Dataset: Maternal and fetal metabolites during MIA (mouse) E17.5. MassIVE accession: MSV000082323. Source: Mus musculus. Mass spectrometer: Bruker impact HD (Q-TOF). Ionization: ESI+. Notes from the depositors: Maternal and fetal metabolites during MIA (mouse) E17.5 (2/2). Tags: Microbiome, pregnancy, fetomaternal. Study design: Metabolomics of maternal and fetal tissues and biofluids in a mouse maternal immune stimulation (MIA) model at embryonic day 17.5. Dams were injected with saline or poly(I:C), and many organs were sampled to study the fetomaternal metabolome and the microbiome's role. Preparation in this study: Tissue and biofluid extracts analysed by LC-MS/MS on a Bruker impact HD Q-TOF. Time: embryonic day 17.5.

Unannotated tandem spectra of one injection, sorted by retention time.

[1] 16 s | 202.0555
1. 179.039   100
2. 202.054   47
3. 161.027   44
4. 119.018   42
5. 124.024   30
6. 160.043   28
7. 137.029   24
8. 184.048   22
9. 143.018   19
10. 101.007   17
11. 142.035   17
12. 180.043   14
13. 114.067   10
14. 146.030   7
15. 185.046   7
16. 181.039   7
17. 162.028   6
18. 138.031   5

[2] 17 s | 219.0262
1. 219.028   100
2. 177.023   29
3. 147.015   17
4. 129.005   16
5. 113.011   15
6. 98.972   14
7. 191.034   12
8. 190.055   10
9. 172.028   10
10. 195.017   10
11. 119.014   8
12. 161.028   8
13. 88.047   8
14. 148.015   8
15. 177.052   7
16. 130.039   7
17. 158.029   7
18. 202.067   7

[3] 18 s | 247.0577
1. 247.056   100
2. 181.041   43
3. 228.092   35
4. 114.064   30
5. 230.141   28
6. 228.125   27
7. 130.083   27
8. 186.110   26
9. 116.985   25
10. 195.015   25
11. 223.051   24
12. 180.045   23
13. 173.030   21
14. 140.003   20
15. 185.082   20
16. 161.027   20
17. 200.091   20
18. 129.004   18

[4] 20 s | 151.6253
1. 128.021   100
2. 134.032   90
3. 146.029   68
4. 117.089   35
5. 136.032   34
6. 135.031   20
7. 148.044   20
8. 110.036   18
9. 105.053   18
10. 114.130   16
11. 106.045   15
12. 110.008   14
13. 147.034   14
14. 140.110   13
15. 128.988   11
16. 84.078   11
17. 82.013   8
18. 125.053   6

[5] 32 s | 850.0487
1. 807.996   100
2. 850.043   41
3. 809.006   22
4. 675.970   20
5. 245.938   12
6. 563.960   10
7. 339.949   10
8. 676.972   9
9. 451.955   7
10. 564.827   7
11. 319.932   6
12. 275.126   6
13. 693.992   6
14. 212.909   6
15. 246.076   5
16. 228.924   5
17. 523.947   5
18. 786.839   5

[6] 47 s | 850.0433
1. 808.001   100
2. 850.044   26
3. 809.004   12
4. 675.975   11
5. 245.937   6
6. 543.958   5
7. 426.999   5
8. 809.998   4

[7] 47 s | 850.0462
1. 807.998   100
2. 850.044   23
3. 675.984   15
4. 451.947   5
5. 808.995   5
6. 444.887   5
7. 563.972   4

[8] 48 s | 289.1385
1. 289.140   100
2. 165.048   17
3. 199.110   17
4. 189.098   16
5. 287.267   16
6. 214.166   15
7. 260.053   15
8. 271.141   15
9. 206.081   15
10. 146.092   14
11. 176.069   14
12. 242.110   14
13. 159.091   13
14. 199.970   13
15. 201.014   13
16. 229.032   13
17. 247.904   13
18. 198.006   13

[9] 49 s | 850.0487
1. 808.002   100
2. 850.060   31
3. 675.983   10
4. 808.992   8
5. 636.970   6
6. 299.928   5
7. 548.950   5
8. 759.128   4
9. 384.138   4
10. 634.494   4

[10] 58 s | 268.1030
1. 136.061   100
2. 268.099   85
3. 251.031   8
4. 206.999   7
5. 192.088   7
6. 136.026   7
7. 182.151   6
8. 95.084   6
9. 98.973   6
10. 255.059   6
11. 122.030   6
12. 174.849   6
13. 237.044   5
14. 239.121   5
15. 239.148   5
16. 227.042   5
17. 137.005   5
18. 204.043   5

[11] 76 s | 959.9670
1. 959.964   100
2. 957.999   66
3. 790.038   21
4. 951.081   20
5. 842.407   14
6. 713.952   13
7. 791.648   13
8. 622.034   11
9. 253.089   11
10. 504.409   11
11. 523.198   11
12. 955.991   11
13. 283.108   10
14. 222.115   10
15. 494.085   10
16. 561.151   9
17. 369.051   9
18. 656.034   9

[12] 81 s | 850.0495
1. 807.999   100
2. 850.045   58
3. 809.007   27
4. 451.957   16
5. 675.979   16
6. 319.930   14
7. 549.415   9
8. 248.916   8
9. 694.011   8
10. 542.375   8
11. 809.999   7
12. 471.955   7
13. 676.968   6
14. 214.002   6
15. 298.147   6
16. 394.254   6
17. 583.989   6
18. 236.937   5

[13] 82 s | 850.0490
1. 808.007   100
2. 850.047   30
3. 675.984   23
4. 808.998   11
5. 319.935   11
6. 593.029   9
7. 563.990   6
8. 657.139   6
9. 808.872   6
10. 543.958   6
11. 270.025   5
12. 673.114   5
13. 337.966   5
14. 449.949   5
15. 299.952   4
16. 340.100   4
17. 644.052   4
18. 212.909   4

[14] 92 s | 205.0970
1. 188.071   100
2. 205.095   50
3. 146.060   44
4. 130.063   28
5. 111.037   14
6. 127.015   13
7. 185.065   13
8. 145.009   13
9. 189.073   13
10. 165.016   13
11. 98.977   12
12. 116.962   12
13. 182.126   11
14. 186.043   11
15. 187.026   11
16. 106.037   10
17. 170.078   10
18. 118.066   10

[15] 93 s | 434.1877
1. 434.188   100
2. 306.130   11
3. 201.073   9
4. 272.146   9
5. 289.169   9
6. 417.142   9
7. 169.100   8
8. 238.078   8
9. 349.986   8
10. 254.123   8
11. 184.152   7
12. 187.073   7
13. 416.172   7
14. 432.255   7
15. 232.037   7
16. 246.020   7
17. 251.121   7
18. 257.197   7

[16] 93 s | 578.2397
1. 186.053   100
2. 346.162   19
3. 88.075   16
4. 187.059   9
5. 328.150   5

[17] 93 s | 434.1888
1. 434.188   100
2. 169.096   15
3. 266.117   6
4. 323.155   6
5. 372.940   5
6. 368.236   4
7. 140.129   4
8. 201.070   4
9. 207.072   4
10. 278.141   4
11. 182.073   4
12. 432.115   4
13. 236.054   3
14. 254.169   3
15. 138.054   3
16. 261.005   3
17. 386.938   3
18. 184.115   3

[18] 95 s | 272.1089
1. 219.112   100
2. 154.031   78
3. 253.116   75
4. 204.027   72
5. 202.995   69
6. 212.094   64
7. 148.089   59
8. 254.029   58
9. 111.095   56
10. 149.962   56
11. 153.074   56
12. 191.116   55
13. 180.067   53
14. 118.069   52
15. 171.086   50
16. 173.107   50
17. 147.089   48
18. 220.068   48

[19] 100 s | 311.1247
1. 125.131   100
2. 309.152   91
3. 294.136   81
4. 146.056   72
5. 178.069   72
6. 246.118   69
7. 263.238   69
8. 151.103   67
9. 274.098   65
10. 114.060   61
11. 295.102   61
12. 122.078   60
13. 263.070   60
14. 309.097   59
15. 132.106   56
16. 217.100   55
17. 213.190   53
18. 179.002   49

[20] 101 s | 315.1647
1. 315.166   100
2. 114.063   35
3. 116.068   21
4. 299.166   21
5. 298.132   19
6. 167.061   18
7. 224.130   16
8. 313.150   16
9. 201.110   15
10. 225.158   15
11. 142.107   15
12. 296.159   15
13. 152.089   14
14. 158.125   13
15. 268.091   13
16. 292.049   13
17. 197.085   13
18. 304.205   13

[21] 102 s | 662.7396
1. 204.086   100
2. 581.720   57
3. 291.117   55
4. 222.097   43
5. 186.069   26
6. 436.174   25
7. 660.283   24
8. 471.168   23
9. 418.187   21
10. 126.052   20
11. 144.064   20
12. 184.061   20
13. 582.216   20
14. 285.144   19
15. 281.154   17
16. 178.053   16
17. 249.107   16
18. 197.067   15

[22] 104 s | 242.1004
1. 242.101   100
2. 224.093   19
3. 123.043   12
4. 149.027   10
5. 127.088   9
6. 131.045   9
7. 86.095   8
8. 111.039   8
9. 128.075   8
10. 167.034   8
11. 129.055   7
12. 208.064   7
13. 142.048   7
14. 140.149   7
15. 145.108   7
16. 216.083   7
17. 133.033   6
18. 140.080   6

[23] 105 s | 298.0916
1. 298.093   100
2. 192.030   47
3. 262.071   34
4. 136.061   31
5. 296.159   21
6. 232.065   20
7. 296.107   18
8. 280.123   17
9. 264.081   16
10. 116.061   16
11. 218.082   15
12. 219.050   15
13. 279.142   15
14. 195.147   14
15. 193.097   14
16. 261.076   14
17. 232.104   13
18. 141.104   13

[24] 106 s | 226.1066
1. 226.108   100
2. 209.081   15
3. 176.021   15
4. 151.089   14
5. 133.077   13
6. 126.056   10
7. 165.070   9
8. 164.066   8
9. 180.066   8
10. 152.063   8
11. 175.133   8
12. 183.113   8
13. 125.087   8
14. 153.042   8
15. 181.131   8
16. 182.086   8
17. 181.044   7
18. 197.083   7

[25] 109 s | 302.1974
1. 302.195   100
2. 114.069   41
3. 152.043   38
4. 257.061   32
5. 102.091   30
6. 130.086   29
7. 283.141   29
8. 300.187   26
9. 98.061   25
10. 185.075   24
11. 158.112   23
12. 212.095   23
13. 86.096   23
14. 128.107   21
15. 171.018   18
16. 202.103   18
17. 84.081   17
18. 184.074   16

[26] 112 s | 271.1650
1. 271.166   100
2. 269.141   17
3. 112.112   16
4. 191.065   12
5. 164.098   11
6. 171.109   11
7. 86.097   10
8. 247.111   10
9. 84.080   10
10. 178.049   10
11. 179.159   9
12. 186.118   9
13. 112.038   9
14. 114.065   9
15. 242.055   9
16. 179.056   9
17. 101.057   8
18. 128.104   8

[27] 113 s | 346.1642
1. 346.163   100
2. 285.133   27
3. 284.126   11
4. 185.084   8
5. 132.074   7
6. 344.191   6
7. 168.075   6
8. 165.057   5
9. 235.061   5
10. 86.096   5
11. 286.137   5
12. 246.108   5
13. 116.066   4
14. 204.073   4
15. 327.147   4
16. 144.081   4
17. 182.078   4
18. 198.091   4

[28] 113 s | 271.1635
1. 271.164   100
2. 136.079   13
3. 224.059   8
4. 207.107   8
5. 130.087   8
6. 253.113   8
7. 255.127   7
8. 116.071   7
9. 161.108   6
10. 217.095   6
11. 228.129   6
12. 181.079   6
13. 121.066   5
14. 167.041   5
15. 158.056   5
16. 87.043   5
17. 226.132   5
18. 89.059   5

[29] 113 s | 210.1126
1. 210.113   100
2. 159.085   15
3. 192.119   13
4. 96.049   13
5. 191.065   13
6. 155.088   13
7. 78.072   12
8. 175.102   12
9. 165.138   12
10. 150.099   10
11. 165.045   10
12. 178.132   10
13. 141.084   10
14. 149.113   9
15. 193.055   9
16. 89.069   9
17. 136.076   9
18. 138.096   9

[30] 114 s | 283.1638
1. 283.165   100
2. 160.072   20
3. 238.113   18
4. 240.178   18
5. 201.049   18
6. 281.146   18
7. 222.080   16
8. 188.070   15
9. 265.094   15
10. 158.036   13
11. 220.100   13
12. 257.121   13
13. 124.049   13
14. 214.095   13
15. 219.038   13
16. 203.126   13
17. 246.077   13
18. 83.062   12
